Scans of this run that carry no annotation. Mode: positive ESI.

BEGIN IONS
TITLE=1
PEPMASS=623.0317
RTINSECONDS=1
287.9296 38
289.9249 63
290.9107 36
331.9397 88
351.9471 73
353.9428 36
373.9517 41
393.9595 172
413.9671 132
415.9640 128
455.9794 164
457.9770 60
475.9875 193
477.9831 374
478.9814 41
540.0026 904
541.0040 108
558.0135 305
559.0150 36
623.0318 999
END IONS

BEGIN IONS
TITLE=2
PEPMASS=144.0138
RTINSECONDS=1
70.9466 42
80.0036 31
85.9741 25
86.9794 20
98.9854 21
111.9821 261
112.9898 999
113.9950 51
114.9861 38
125.9998 216
127.0030 23
144.0137 222
END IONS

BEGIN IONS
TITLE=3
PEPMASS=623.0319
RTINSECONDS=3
289.9261 56
291.9215 41
331.9403 98
333.9348 36
351.9467 68
353.9428 38
373.9533 38
393.9600 184
413.9678 116
415.9633 123
455.9805 163
457.9767 43
475.9876 187
477.9836 354
540.0027 870
541.0061 100
558.0137 308
623.0314 999
END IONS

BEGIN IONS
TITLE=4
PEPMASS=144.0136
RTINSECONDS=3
80.0027 40
84.9669 30
97.9641 25
98.9836 77
111.9817 332
112.9900 999
113.9943 48
114.9846 43
126.0004 241
127.0021 26
144.0142 343
END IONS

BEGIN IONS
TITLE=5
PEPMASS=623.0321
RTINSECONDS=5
269.9177 41
287.9295 36
289.9256 65
331.9390 103
333.9350 36
351.9473 75
353.9424 40
393.9604 200
395.9565 40
413.9673 139
415.9645 123
455.9812 181
457.9793 51
475.9880 221
477.9832 337
540.0030 928
541.0058 106
558.0138 317
559.0146 38
623.0320 999
END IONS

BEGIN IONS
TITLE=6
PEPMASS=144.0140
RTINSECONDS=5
84.9657 44
96.9677 21
98.9831 23
111.9823 447
112.9900 999
113.9932 92
114.9859 22
125.9991 286
138.9855 27
144.0145 359
END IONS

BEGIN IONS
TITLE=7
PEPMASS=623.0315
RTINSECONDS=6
287.9298 34
289.9241 48
331.9401 95
351.9472 74
393.9606 166
413.9679 105
415.9638 95
455.9807 151
457.9781 46
475.9877 169
477.9829 322
478.9819 44
540.0024 821
541.0072 97
558.0145 271
623.0325 999
END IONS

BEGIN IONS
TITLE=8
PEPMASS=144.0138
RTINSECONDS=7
70.9462 48
80.0021 28
84.9647 26
85.9735 20
98.9833 28
111.9823 380
112.9898 999
113.9942 73
114.9867 50
125.9996 270
144.0142 315
END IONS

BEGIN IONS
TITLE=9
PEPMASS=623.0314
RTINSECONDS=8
287.9298 39
289.9258 58
331.9401 89
351.9479 70
353.9430 43
393.9604 162
413.9667 116
415.9646 117
455.9799 160
457.9756 55
475.9888 193
477.9835 345
540.0023 830
541.0052 108
558.0137 286
559.0175 40
623.0317 999
END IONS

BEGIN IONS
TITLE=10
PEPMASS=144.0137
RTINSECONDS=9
70.9464 32
84.9664 29
97.9634 22
98.9854 34
111.9818 311
112.9901 999
113.9943 85
114.9868 25
125.9997 262
127.0032 23
144.0135 252
END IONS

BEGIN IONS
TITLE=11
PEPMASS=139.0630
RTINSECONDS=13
80.9986 999
82.0030 34
84.9141 34
98.9331 212
110.0315 58
116.9471 163
122.0331 68
134.9604 86
139.0620 73
END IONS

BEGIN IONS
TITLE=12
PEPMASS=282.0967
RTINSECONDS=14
80.9987 28
82.0063 22
110.0314 398
111.0350 25
122.0338 115
123.0415 999
124.0490 574
125.0522 32
137.0468 81
139.0631 37
144.0141 50
165.0466 108
204.0868 51
221.1157 116
223.0768 31
249.1134 34
253.0912 171
254.0945 25
END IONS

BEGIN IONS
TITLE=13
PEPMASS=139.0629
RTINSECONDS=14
58.9017 240
74.8836 92
80.9985 999
81.9990 63
94.0220 40
95.0078 100
98.9322 257
99.9374 65
105.0031 41
106.0241 45
108.0408 41
110.0317 64
116.9465 241
117.9509 132
122.0333 324
122.0564 92
123.0320 69
134.9610 197
135.9659 322
136.9659 47
137.0607 101
139.0667 47
END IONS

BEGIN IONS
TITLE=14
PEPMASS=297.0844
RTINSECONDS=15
80.9991 80
110.0314 57
122.0336 999
123.0401 200
124.0485 31
147.0570 21
163.0672 24
188.0902 58
191.0496 22
192.0315 33
205.1199 50
221.0632 21
269.0887 27
297.0849 115
END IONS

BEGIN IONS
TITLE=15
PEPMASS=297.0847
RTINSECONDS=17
80.9990 43
84.0351 21
110.0308 31
122.0337 999
123.0397 163
124.0487 33
144.0142 22
147.0533 22
150.0336 21
163.0669 45
165.0321 22
188.0893 38
189.0863 29
191.0580 21
205.1190 51
221.0589 31
261.0992 23
297.0860 126
END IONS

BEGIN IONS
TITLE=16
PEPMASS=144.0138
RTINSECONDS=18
70.9468 22
98.9840 27
111.9821 330
112.9901 999
113.9937 75
114.9863 38
126.0003 232
127.0036 23
144.0139 251
END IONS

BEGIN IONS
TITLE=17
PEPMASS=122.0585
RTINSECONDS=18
64.9889 13
67.0042 17
76.9905 63
79.0077 183
80.0033 45
81.0264 74
90.0026 16
93.0167 18
95.0072 59
103.0126 22
105.0042 81
105.0285 17
106.0248 375
107.0332 260
108.0147 13
108.0363 14
118.9828 13
120.0419 106
122.0588 999
END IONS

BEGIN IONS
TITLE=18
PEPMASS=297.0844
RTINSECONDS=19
80.9985 55
106.9591 32
122.0337 999
123.0393 167
144.0128 44
147.0547 24
150.0322 38
163.0681 34
188.0895 65
205.1188 26
269.0912 21
297.0863 110
END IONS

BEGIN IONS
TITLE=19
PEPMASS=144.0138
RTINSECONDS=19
70.9467 21
98.9841 25
111.9821 333
112.9899 999
113.9941 72
114.9869 38
126.0000 236
127.0027 21
144.0138 267
END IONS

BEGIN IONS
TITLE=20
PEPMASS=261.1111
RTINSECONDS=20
74.8831 31
84.9150 57
121.9297 38
122.0363 68
130.9676 32
144.0139 107
147.0465 67
160.9945 34
174.9948 39
190.0707 31
199.0709 102
200.0480 57
210.0054 35
212.0891 31
222.0474 33
231.0561 43
232.0536 47
233.0614 38
258.8541 35
259.1304 36
259.1578 33
261.1107 999
END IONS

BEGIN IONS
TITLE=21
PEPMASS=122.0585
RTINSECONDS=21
76.9933 115
79.0071 244
81.0247 85
95.0056 73
105.0045 95
106.0244 251
107.0307 169
108.0152 30
109.0116 38
120.0416 73
122.0586 999
END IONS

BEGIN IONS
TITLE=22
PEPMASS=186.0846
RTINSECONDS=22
82.0197 204
83.0042 44
83.0235 19
84.9128 21
91.0110 19
94.0219 50
96.0375 24
98.9328 69
100.0324 78
102.8513 21
111.0433 13
116.9457 62
118.9614 13
125.9979 13
134.9607 42
135.0172 13
138.0548 12
143.8847 15
150.9364 32
152.9749 24
184.0560 12
186.0849 999
END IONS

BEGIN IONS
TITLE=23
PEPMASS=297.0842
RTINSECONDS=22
80.9990 35
101.9954 31
106.9578 175
110.0316 32
122.0335 999
123.0395 156
129.9964 24
130.9810 50
140.0465 20
144.0133 28
148.0092 96
163.0669 20
179.9862 31
188.0901 71
192.0303 29
203.1045 28
269.0941 28
297.0853 71
END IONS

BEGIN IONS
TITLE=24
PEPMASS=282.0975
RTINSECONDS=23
82.0068 23
110.0314 315
111.0350 31
122.0334 101
123.0414 999
124.0494 392
125.0536 38
137.0474 82
139.0630 27
144.0128 72
165.0460 36
186.0837 93
204.0901 36
221.1149 103
249.1108 37
253.0919 103
END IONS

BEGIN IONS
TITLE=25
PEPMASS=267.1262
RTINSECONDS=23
80.9987 418
110.0320 82
118.0467 30
122.0336 999
123.0410 624
124.0490 312
125.0531 45
128.0357 34
137.0466 69
139.0625 131
144.0145 46
151.0541 29
164.0378 28
167.0617 34
209.1144 329
210.1189 36
221.1163 33
237.1128 293
239.1289 271
249.1178 49
265.1715 53
267.1266 228
END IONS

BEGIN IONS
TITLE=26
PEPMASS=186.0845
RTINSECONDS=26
66.9930 7
79.0113 9
81.0241 8
82.0195 208
83.0040 48
83.0237 18
84.9144 8
87.0000 8
91.0105 10
94.0203 20
100.0335 53
107.0458 10
110.0554 24
119.0342 8
138.0570 36
138.9834 14
142.0284 8
143.8844 10
144.0141 8
146.0313 8
150.0567 12
186.0845 999
END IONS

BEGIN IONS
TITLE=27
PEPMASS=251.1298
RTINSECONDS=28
80.9990 458
82.0048 61
85.0200 133
122.0345 656
123.0412 715
124.0479 61
139.0631 679
163.0618 60
167.0627 121
179.0226 148
183.0316 65
192.0319 109
203.9115 87
204.9187 67
206.1040 137
210.0444 346
211.0468 58
220.0559 180
221.1174 55
249.1134 125
249.1751 999
251.1297 60
END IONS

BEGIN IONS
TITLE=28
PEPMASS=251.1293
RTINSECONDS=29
80.9988 537
85.0201 182
122.0335 746
123.0411 869
124.0459 71
136.0764 50
139.0630 706
140.0654 45
167.0623 64
179.0238 137
183.0297 103
189.0739 46
192.0304 45
203.9124 45
206.1042 176
210.0444 336
219.0988 53
220.0537 226
221.1176 67
249.1149 91
249.1756 999
251.1282 58
END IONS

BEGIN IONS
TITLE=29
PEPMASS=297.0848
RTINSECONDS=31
80.9987 87
110.0322 25
122.0335 999
123.0399 147
144.0139 28
150.0332 22
163.0663 37
188.0883 42
192.0316 32
205.1170 35
269.0865 27
297.0851 117
END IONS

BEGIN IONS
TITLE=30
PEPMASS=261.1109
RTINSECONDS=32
114.9814 111
144.0134 44
146.0361 117
147.0453 269
149.0478 114
173.0540 80
190.0137 43
191.0241 132
195.0340 80
199.0706 468
200.0788 100
204.0342 52
212.0818 71
215.0284 52
217.0301 86
218.0391 44
222.0442 216
231.0464 144
232.0551 846
233.0624 103
245.0634 109
261.1117 999
END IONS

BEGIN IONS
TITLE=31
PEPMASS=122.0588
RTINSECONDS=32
72.8891 37
76.9898 69
79.0084 125
92.0054 44
95.0070 47
105.0029 138
106.0241 338
107.0314 237
108.0137 30
120.0421 176
122.0581 999
END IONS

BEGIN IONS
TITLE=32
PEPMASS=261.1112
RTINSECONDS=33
114.9821 282
122.0312 125
147.0455 366
149.0484 249
156.1055 57
173.0520 191
190.0172 76
191.0247 187
195.0301 84
199.0708 697
200.0794 113
201.0824 63
204.0329 82
211.0694 71
212.0822 104
215.0283 60
222.0443 291
231.0493 106
232.0549 996
233.0614 178
245.0645 251
261.1107 999
END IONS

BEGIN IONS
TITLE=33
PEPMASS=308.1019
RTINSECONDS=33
80.9992 125
110.0323 37
114.9820 37
119.0461 48
122.0337 972
123.0413 999
124.0435 63
137.0496 37
139.0629 85
141.0140 111
144.0144 113
149.0600 36
150.0338 87
159.0271 381
162.9482 38
174.0681 35
191.1032 88
204.0816 46
219.1017 34
263.0765 52
306.1473 64
308.1046 409
END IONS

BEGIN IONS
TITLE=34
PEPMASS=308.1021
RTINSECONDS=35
80.9984 185
83.0037 38
96.0119 42
107.0186 29
110.0285 41
122.0339 935
123.0420 999
124.0445 67
139.0630 50
141.0144 92
144.0138 56
147.0537 30
150.0342 45
157.0519 37
159.0272 396
163.0671 35
174.0730 63
191.0993 74
221.1170 46
263.0771 47
280.1016 35
308.1014 383
END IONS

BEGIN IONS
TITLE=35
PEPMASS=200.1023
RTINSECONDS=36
64.9898 40
79.0084 34
93.0222 33
96.0395 306
97.0223 96
97.0438 44
108.0377 54
114.0522 63
116.9400 39
118.9030 54
123.0429 104
124.9643 37
128.9135 39
136.9184 96
146.9283 49
150.9348 57
154.9317 42
158.9412 33
164.0769 35
184.0053 40
192.9603 34
200.1015 999
END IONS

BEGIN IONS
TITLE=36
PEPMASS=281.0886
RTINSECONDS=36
80.9989 75
82.0057 36
110.0316 138
122.0336 191
123.0416 999
124.0481 181
137.0462 28
144.0142 27
165.0473 57
204.0872 21
221.1148 23
253.0920 21
253.1461 32
281.0892 153
END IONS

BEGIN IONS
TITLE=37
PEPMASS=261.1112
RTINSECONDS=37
98.9353 36
114.9839 116
122.0355 60
147.0459 150
148.0445 56
149.0506 120
157.0234 37
164.0075 61
173.0687 49
185.0517 55
188.0731 43
191.0259 96
199.0726 285
200.0803 123
204.0342 38
217.0311 39
222.0468 148
231.0439 57
232.0560 391
233.0643 94
245.0653 89
261.1112 999
END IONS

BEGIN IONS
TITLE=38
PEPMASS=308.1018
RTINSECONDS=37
80.0035 29
80.9984 108
110.0303 52
122.0336 952
123.0414 999
124.0452 107
137.0482 31
139.0621 110
141.0140 87
144.0130 56
150.0350 69
151.0416 43
159.0273 293
175.0574 30
187.0261 37
191.1022 76
219.1010 34
221.1161 39
263.0784 59
280.1131 32
306.1489 68
308.1041 433
END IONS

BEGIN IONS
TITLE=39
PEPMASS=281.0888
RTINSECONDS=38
80.9989 71
82.0065 42
110.0312 89
122.0336 174
123.0415 999
124.0484 155
137.0480 21
144.0134 26
165.0467 65
253.0918 20
253.1454 27
281.0890 165
END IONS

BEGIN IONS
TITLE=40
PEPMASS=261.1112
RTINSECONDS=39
107.0497 33
114.9827 46
121.0271 41
129.0321 39
137.0617 36
147.0453 115
150.9915 30
152.9724 49
156.1056 41
164.0764 32
165.0637 34
172.0831 40
173.0715 34
174.0546 47
191.0222 34
199.0709 147
200.0802 55
221.0743 31
232.0553 155
233.0622 60
245.0709 38
261.1110 999
END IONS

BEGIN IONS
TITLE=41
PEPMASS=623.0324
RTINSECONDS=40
289.9251 41
331.9406 80
351.9477 68
353.9461 39
393.9606 157
395.9571 35
413.9673 118
415.9637 110
455.9801 139
457.9795 45
475.9878 161
477.9843 314
478.9797 47
540.0031 805
541.0056 81
558.0131 266
623.0322 999
END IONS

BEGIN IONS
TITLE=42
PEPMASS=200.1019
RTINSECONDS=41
82.0182 33
91.0081 50
96.0381 330
97.0226 56
97.0425 29
108.0395 27
114.0526 70
118.9003 31
121.0621 37
123.0413 49
124.0744 47
131.0417 28
131.9359 27
136.9185 68
150.9374 32
152.0750 73
153.9215 31
154.9324 30
174.9491 41
176.9506 41
194.9649 53
200.1016 999
END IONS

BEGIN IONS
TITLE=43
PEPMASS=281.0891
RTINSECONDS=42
80.9987 34
82.0062 38
110.0315 65
122.0336 113
123.0417 999
124.0471 99
144.0141 22
165.0466 71
281.0894 159
END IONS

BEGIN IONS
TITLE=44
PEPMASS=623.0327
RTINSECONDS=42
287.9311 39
289.9260 59
331.9390 80
351.9478 74
353.9431 49
393.9601 188
413.9679 144
415.9644 89
455.9806 174
457.9777 54
475.9872 187
477.9831 363
478.9845 43
540.0035 880
541.0057 110
558.0131 311
559.0153 39
623.0312 999
END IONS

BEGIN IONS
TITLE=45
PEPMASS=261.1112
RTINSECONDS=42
81.0016 46
95.0051 47
105.0305 27
111.0401 26
123.0433 28
129.0364 26
137.0349 30
143.0377 27
173.0580 33
173.0919 27
175.0809 26
184.0264 29
188.9541 31
189.0768 39
191.0241 45
201.0920 28
202.0616 26
202.0808 29
212.0806 32
232.0546 122
259.1228 30
261.1108 999
END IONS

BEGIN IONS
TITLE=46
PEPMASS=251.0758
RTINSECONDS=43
119.0112 35
122.0332 69
135.0426 43
146.0611 36
167.0696 35
179.0224 281
180.0286 51
183.0312 170
184.0338 36
192.0316 193
203.0258 52
203.9117 121
204.9203 102
210.0447 999
211.0475 79
219.0492 41
220.0545 615
221.0520 41
234.0468 53
249.1071 49
249.1757 269
251.0750 577
END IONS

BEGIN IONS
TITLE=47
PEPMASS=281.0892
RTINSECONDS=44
80.9985 39
82.0069 49
110.0315 94
122.0337 150
123.0418 999
124.0483 159
137.0475 23
144.0124 41
165.0465 90
253.0894 28
281.0878 143
END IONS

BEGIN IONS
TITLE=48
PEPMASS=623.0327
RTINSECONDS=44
289.9250 47
331.9403 96
351.9460 64
353.9455 39
393.9597 168
395.9557 37
413.9676 118
415.9640 130
455.9802 174
457.9778 47
475.9877 200
477.9825 334
540.0032 877
541.0039 99
558.0128 289
559.0167 41
623.0322 999
END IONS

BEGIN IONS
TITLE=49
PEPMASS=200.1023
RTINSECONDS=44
95.0419 21
96.0378 236
97.0241 64
97.0416 42
98.0292 24
106.9511 23
108.0387 51
114.0510 55
118.9048 29
119.0214 22
123.0415 36
124.0741 52
128.9126 32
146.9266 23
152.0748 28
153.9243 33
154.0555 21
155.0553 27
176.9463 40
182.0845 21
194.9635 24
200.1030 999
END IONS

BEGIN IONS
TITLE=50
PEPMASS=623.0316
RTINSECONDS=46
289.9249 65
290.9116 38
329.9446 36
331.9411 85
351.9467 80
353.9436 38
393.9596 177
413.9691 101
415.9649 118
455.9810 173
457.9772 54
475.9875 195
477.9836 343
540.0031 844
541.0046 85
558.0131 302
559.0156 37
623.0320 999
END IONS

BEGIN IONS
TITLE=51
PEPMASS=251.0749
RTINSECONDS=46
119.0496 49
122.0321 47
123.0418 43
125.9998 48
137.0063 37
152.0058 56
165.0005 49
178.0114 47
179.0232 415
180.0311 53
181.0169 32
183.0309 108
192.0304 154
203.9116 168
204.9211 78
210.0450 999
211.0481 55
220.0546 730
222.0500 38
233.0666 48
249.1771 153
251.0761 544
END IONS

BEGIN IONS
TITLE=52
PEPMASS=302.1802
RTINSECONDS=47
81.0230 104
84.0350 90
89.0151 41
91.0124 63
95.0432 91
100.0360 61
102.0502 999
103.0529 71
122.0321 64
123.0451 53
123.0800 304
124.0833 43
125.9969 45
147.0458 53
157.0541 90
159.0455 48
163.0443 56
164.9539 42
169.0531 61
185.0083 54
263.8887 57
302.1775 169
END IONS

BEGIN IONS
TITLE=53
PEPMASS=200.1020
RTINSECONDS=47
72.8878 30
90.9036 33
94.0222 37
96.0382 300
97.0229 106
98.9347 39
108.0024 27
108.0427 27
113.9246 44
114.0518 63
114.9145 22
123.0420 41
131.9382 26
134.9615 32
136.9182 45
146.0375 24
152.0724 49
153.9260 25
155.0575 26
174.9527 60
182.0877 34
200.1020 999
END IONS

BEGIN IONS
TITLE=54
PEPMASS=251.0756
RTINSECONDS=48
122.0328 41
123.0414 72
125.9994 50
127.0006 44
135.0343 43
148.9569 45
159.0855 53
179.0226 405
180.0269 80
183.0313 192
185.9011 66
192.0316 169
203.9127 106
204.9206 118
210.0459 999
211.0466 90
220.0538 566
221.0561 59
234.0454 52
249.1106 37
249.1717 84
251.0770 782
END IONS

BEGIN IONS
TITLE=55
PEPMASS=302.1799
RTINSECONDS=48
81.0239 160
84.0355 123
85.0194 90
85.0373 64
100.9802 84
102.0502 999
103.0530 68
105.0280 88
123.0796 472
124.0493 105
128.0695 179
144.0146 84
148.9556 85
150.0592 54
153.0610 56
157.0512 142
168.0703 64
207.0274 57
241.0758 67
263.8866 75
300.1453 77
302.1828 283
END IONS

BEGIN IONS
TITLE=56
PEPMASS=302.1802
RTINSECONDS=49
81.0240 163
84.0362 92
89.0142 60
95.0069 79
102.0502 999
103.0557 70
105.0289 76
119.0470 67
122.0342 173
123.0406 54
123.0794 449
124.0843 54
128.0722 86
133.0484 53
144.0137 48
151.0422 61
157.0518 66
161.0509 45
163.0433 70
174.9554 49
196.9819 77
302.1793 164
END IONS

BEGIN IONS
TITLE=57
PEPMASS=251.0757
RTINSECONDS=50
123.0424 75
130.9436 41
152.0103 50
165.0037 39
179.0223 364
180.0260 66
183.0296 127
190.0550 35
192.0316 149
193.0318 37
203.9143 89
204.9188 54
206.0918 34
210.0445 999
211.0477 70
219.0433 43
220.0539 571
221.0578 53
231.0912 51
234.0448 58
249.1783 98
251.0759 398
END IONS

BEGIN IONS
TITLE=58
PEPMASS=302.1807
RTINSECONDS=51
81.0232 123
84.0349 130
89.0138 53
97.0205 26
102.0497 999
103.0554 57
107.0477 28
110.0193 24
111.0355 25
123.0425 30
123.0786 330
124.0819 50
128.0720 82
135.9077 24
137.0013 45
144.0130 66
149.0276 31
151.0435 28
157.0531 57
171.0848 29
196.0799 35
302.1818 142
END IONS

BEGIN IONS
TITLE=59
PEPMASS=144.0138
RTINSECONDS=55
80.0038 26
84.9654 23
98.9849 35
111.9822 366
112.9900 999
113.9936 65
114.9865 42
125.9999 229
144.0136 243
END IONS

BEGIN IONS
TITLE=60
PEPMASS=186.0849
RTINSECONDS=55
81.0223 57
82.0196 255
83.0038 84
91.0114 32
94.0231 64
96.9648 49
109.0245 66
110.0565 39
123.0434 41
125.9970 39
126.0533 144
130.0293 36
131.9413 36
139.0064 44
142.9525 34
162.9890 44
167.0430 42
170.0374 53
174.9578 61
181.0027 41
184.0441 33
186.0849 999
END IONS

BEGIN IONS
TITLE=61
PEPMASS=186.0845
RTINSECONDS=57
81.0257 61
82.0188 141
83.0035 51
85.0200 32
98.0179 107
100.0311 35
105.0293 46
109.0250 36
109.0618 36
125.0702 44
126.0543 217
131.9376 54
136.9179 36
138.0559 36
138.9844 39
139.0095 37
142.0314 35
145.0438 35
166.1314 38
167.0406 83
171.0738 36
186.0839 999
END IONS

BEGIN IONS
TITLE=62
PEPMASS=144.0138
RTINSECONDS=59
70.9460 25
98.9848 30
111.9820 322
112.9898 999
113.9936 63
114.9865 39
126.0001 207
127.0038 21
144.0136 268
END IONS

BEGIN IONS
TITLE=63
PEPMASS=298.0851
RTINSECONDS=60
89.0155 116
110.0320 636
122.0338 207
123.0415 865
124.0480 684
133.0514 88
137.0474 97
138.0317 75
144.0142 206
151.0775 106
157.0500 103
163.0657 96
167.0625 68
223.0790 143
233.0568 71
251.0749 119
253.0909 638
255.0944 71
263.0742 75
281.0883 999
282.0939 99
296.1530 70
END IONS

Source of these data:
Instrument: impact HD
Preparation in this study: Cells dried and extracted with methanol; supernatants extracted by C18 solid phase extraction and eluted with methanol. UPLC Kinetex C18 column, Bruker Maxis Impact Q-TOF, ESI positive mode.
Run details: run type: medium control; material: culture supernatant (exometabolome); extract: methanol; C18 solid phase extraction
Title: Pseudo-nitzschia multistriata
